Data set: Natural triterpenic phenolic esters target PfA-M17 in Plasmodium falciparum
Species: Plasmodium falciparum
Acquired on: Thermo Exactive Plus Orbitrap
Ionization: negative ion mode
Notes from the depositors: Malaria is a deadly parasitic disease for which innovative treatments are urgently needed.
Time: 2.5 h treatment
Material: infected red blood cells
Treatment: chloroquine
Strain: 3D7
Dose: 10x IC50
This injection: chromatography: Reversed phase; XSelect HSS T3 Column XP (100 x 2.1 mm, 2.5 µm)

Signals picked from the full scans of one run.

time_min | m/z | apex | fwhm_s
19.55 | 334.237 | 6.6e6 | 6
19.55 | 350.232 | 4.5e6 | 6
19.58 | 299.232 | 1.5e7 | 29
19.60 | 270.206 | 1.0e7 | 8
19.60 | 275.185 | 8.7e6 | 5
19.61 | 280.191 | 5.0e7 | 6
19.61 | 340.211 | 9.4e6 | 6
19.62 | 354.227 | 1.4e8 | 4
19.62 | 359.253 | 2.2e7 | 7
19.62 | 251.151 | 8.4e6 | 4
19.62 | 330.182 | 4.9e6 | 4
19.63 | 282.206 | 2.4e8 | 4
19.63 | 342.227 | 1.9e8 | 4
19.63 | 328.211 | 1.2e7 | 6
19.63 | 337.285 | 7.8e6 | 4
19.63 | 370.258 | 6.6e6 | 5
19.63 | 318.183 | 5.5e6 | 5
19.63 | 382.258 | 5.3e6 | 7
19.64 | 621.518 | 2.1e7 | 5
19.64 | 607.503 | 4.3e6 | 6
19.64 | 284.221 | 4.1e6 | 7
19.65 | 609.518 | 2.9e7 | 4
19.65 | 330.227 | 5.2e6 | 18
19.66 | 266.211 | 4.3e6 | 8
19.68 | 326.305 | 2.6e8 | 6
19.68 | 388.322 | 2.8e7 | 5
19.68 | 653.617 | 1.3e7 | 3
19.68 | 387.326 | 6.5e6 | 5
19.68 | 252.159 | 6.0e6 | 6
19.69 | 409.341 | 9.3e6 | 6
19.70 | 437.336 | 1.6e7 | 5
19.70 | 475.362 | 1.3e7 | 5
19.70 | 381.274 | 1.8e7 | 4
19.70 | 372.274 | 7.0e6 | 4
19.70 | 310.201 | 5.2e6 | 5
19.71 | 557.487 | 7.0e6 | 4
19.71 | 313.248 | 4.1e6 | 5
19.72 | 254.211 | 1.2e7 | 4
19.72 | 513.389 | 7.4e6 | 5
19.72 | 525.388 | 4.2e6 | 5
19.73 | 292.192 | 1.0e7 | 4
19.73 | 461.358 | 7.9e6 | 4
19.73 | 336.199 | 3.9e6 | 6
19.74 | 512.404 | 8.9e6 | 4
19.75 | 341.243 | 1.4e7 | 5
19.75 | 281.222 | 4.7e6 | 5
19.76 | 439.316 | 1.2e7 | 12
19.76 | 395.289 | 6.9e6 | 7
19.78 | 277.180 | 7.7e6 | 4
19.80 | 270.206 | 9.0e6 | 8
19.81 | 316.248 | 7.7e6 | 6
19.81 | 565.419 | 5.5e6 | 4
19.81 | 337.248 | 4.2e6 | 6
19.82 | 282.206 | 7.6e7 | 6
19.82 | 394.258 | 6.6e7 | 4
19.82 | 344.242 | 1.5e7 | 12
19.82 | 617.450 | 7.5e6 | 4
19.82 | 279.207 | 4.9e6 | 7
19.83 | 312.217 | 3.7e7 | 8
19.83 | 334.237 | 4.3e6 | 6
19.84 | 397.305 | 4.7e6 | 7
19.85 | 355.259 | 5.3e6 | 9
19.85 | 369.274 | 4.2e6 | 17
19.86 | 360.237 | 6.1e7 | 4
19.86 | 332.243 | 9.5e6 | 4
19.86 | 272.222 | 6.4e6 | 4
19.87 | 396.273 | 8.4e6 | 7
19.88 | 411.284 | 1.1e7 | 6
19.88 | 351.264 | 6.3e6 | 6
19.88 | 252.196 | 5.1e6 | 9
19.93 | 403.258 | 5.2e6 | 4
19.95 | 343.258 | 1.9e7 | 6
19.95 | 283.238 | 7.0e6 | 6
19.95 | 323.233 | 5.4e6 | 6
19.95 | 383.253 | 5.3e6 | 6
19.99 | 332.243 | 9.4e6 | 4
19.99 | 272.222 | 4.5e6 | 4
19.99 | 257.165 | 4.3e6 | 4
19.99 | 263.212 | 2.5e7 | 4
19.99 | 357.238 | 1.3e7 | 5
20.00 | 284.222 | 1.5e7 | 13
20.03 | 453.368 | 7.1e6 | 7
20.04 | 325.248 | 6.8e7 | 4
20.04 | 265.227 | 1.9e7 | 4
20.04 | 371.326 | 1.0e7 | 6
20.04 | 427.279 | 4.7e6 | 10
20.06 | 328.211 | 1.2e7 | 4
20.06 | 268.190 | 5.9e6 | 4
20.07 | 299.232 | 2.3e7 | 6
20.07 | 279.206 | 6.9e6 | 7
20.07 | 352.248 | 4.6e6 | 6
20.07 | 335.209 | 4.5e6 | 6
20.08 | 324.217 | 2.5e7 | 5
20.08 | 368.242 | 9.6e6 | 6
20.10 | 335.232 | 5.7e6 | 4
20.13 | 425.300 | 1.8e7 | 6
20.14 | 409.305 | 4.6e6 | 13
20.15 | 351.264 | 4.2e7 | 5
20.15 | 292.191 | 4.7e6 | 5
20.17 | 371.326 | 8.4e6 | 4
20.18 | 342.227 | 3.5e7 | 6
20.18 | 393.274 | 4.8e6 | 9
20.18 | 411.357 | 4.0e6 | 5
20.20 | 399.321 | 5.2e6 | 12
20.23 | 394.305 | 9.4e6 | 6
20.23 | 398.253 | 4.4e6 | 10
20.25 | 270.206 | 4.9e7 | 5
20.25 | 266.211 | 1.6e7 | 6
20.25 | 537.425 | 6.6e6 | 4
20.26 | 326.232 | 2.2e8 | 5
20.26 | 369.274 | 2.4e7 | 6
20.26 | 309.253 | 5.7e6 | 5
20.26 | 354.263 | 4.8e6 | 12
20.27 | 359.253 | 7.0e7 | 4
20.27 | 299.232 | 3.0e7 | 5
20.27 | 423.321 | 1.0e7 | 5
20.28 | 401.336 | 4.8e6 | 9
20.28 | 463.316 | 3.9e6 | 5
20.28 | 413.300 | 2.2e7 | 9
20.28 | 389.256 | 4.1e6 | 7
20.31 | 343.258 | 8.7e6 | 9
20.33 | 397.269 | 8.7e6 | 6
20.34 | 265.147 | 2.6e7 | 4
20.35 | 357.274 | 2.5e7 | 6
20.35 | 297.253 | 8.1e6 | 5
20.35 | 392.243 | 7.1e6 | 4
20.35 | 346.258 | 4.8e6 | 4
20.36 | 353.279 | 7.2e6 | 10
20.36 | 332.222 | 4.9e6 | 4
20.37 | 399.284 | 2.6e7 | 6
20.38 | 339.264 | 6.0e6 | 5
20.48 | 425.336 | 4.0e6 | 5
20.49 | 340.248 | 4.0e7 | 5
20.49 | 344.242 | 8.3e6 | 5
20.49 | 425.300 | 6.7e6 | 11
20.49 | 365.279 | 4.0e6 | 6
20.57 | 401.300 | 5.9e6 | 7
20.58 | 453.368 | 8.3e6 | 6
20.60 | 523.373 | 4.0e6 | 6
20.61 | 430.279 | 3.9e6 | 11
20.62 | 413.300 | 2.0e7 | 5
20.62 | 427.279 | 4.7e6 | 7
20.63 | 353.279 | 6.3e6 | 6
20.64 | 483.342 | 4.2e6 | 15
20.65 | 284.222 | 4.9e6 | 5
20.66 | 385.306 | 2.8e7 | 5
20.66 | 412.269 | 2.7e7 | 5
20.66 | 325.284 | 4.2e6 | 5
20.70 | 441.331 | 6.3e6 | 10
20.73 | 281.222 | 6.0e6 | 6
20.74 | 371.290 | 2.7e7 | 6
20.79 | 354.263 | 8.1e6 | 6
20.80 | 345.274 | 2.7e7 | 5
20.81 | 284.222 | 4.8e7 | 5
20.84 | 421.305 | 6.9e6 | 5
20.84 | 359.253 | 4.2e6 | 5
20.87 | 428.311 | 2.0e7 | 5
20.87 | 412.269 | 3.9e6 | 5
20.89 | 283.238 | 8.1e7 | 5
20.89 | 371.290 | 7.6e6 | 5
20.89 | 345.255 | 5.9e6 | 5
20.92 | 467.347 | 7.3e6 | 6
20.94 | 283.262 | 5.2e6 | 7
20.98 | 296.222 | 1.9e7 | 5
20.99 | 400.305 | 5.6e6 | 6
21.00 | 270.206 | 5.0e6 | 5
21.00 | 293.178 | 4.1e6 | 4
21.01 | 354.263 | 7.3e6 | 7
21.08 | 401.300 | 3.1e7 | 6
21.08 | 341.279 | 1.2e7 | 5
21.08 | 344.242 | 9.6e6 | 5
21.08 | 377.256 | 6.4e6 | 6
21.09 | 397.305 | 2.2e7 | 6
21.11 | 283.238 | 6.1e6 | 11
21.12 | 272.222 | 6.5e6 | 5
21.14 | 413.373 | 1.6e7 | 5
21.15 | 425.300 | 4.9e6 | 5
21.15 | 469.362 | 4.6e6 | 12
21.17 | 428.347 | 8.1e6 | 5
21.18 | 371.290 | 5.8e6 | 5
21.18 | 455.383 | 4.6e6 | 6
21.20 | 438.357 | 6.5e6 | 7
21.21 | 400.305 | 2.3e7 | 5
21.21 | 355.295 | 3.9e6 | 6
21.22 | 415.316 | 8.0e6 | 6
21.24 | 467.347 | 1.6e7 | 5
21.32 | 374.253 | 4.2e6 | 5
21.37 | 413.373 | 3.4e7 | 6
21.37 | 475.390 | 5.9e6 | 6
21.38 | 483.342 | 6.0e6 | 6
21.38 | 397.305 | 5.0e6 | 7
21.46 | 415.316 | 1.3e8 | 5
21.46 | 355.295 | 4.8e7 | 5
21.46 | 391.272 | 2.0e7 | 6
21.46 | 401.300 | 4.2e6 | 7
21.46 | 443.347 | 4.0e6 | 5
21.47 | 640.524 | 3.9e6 | 4
21.48 | 284.222 | 1.4e7 | 4
21.50 | 783.690 | 8.6e6 | 4
21.51 | 483.378 | 6.7e6 | 5
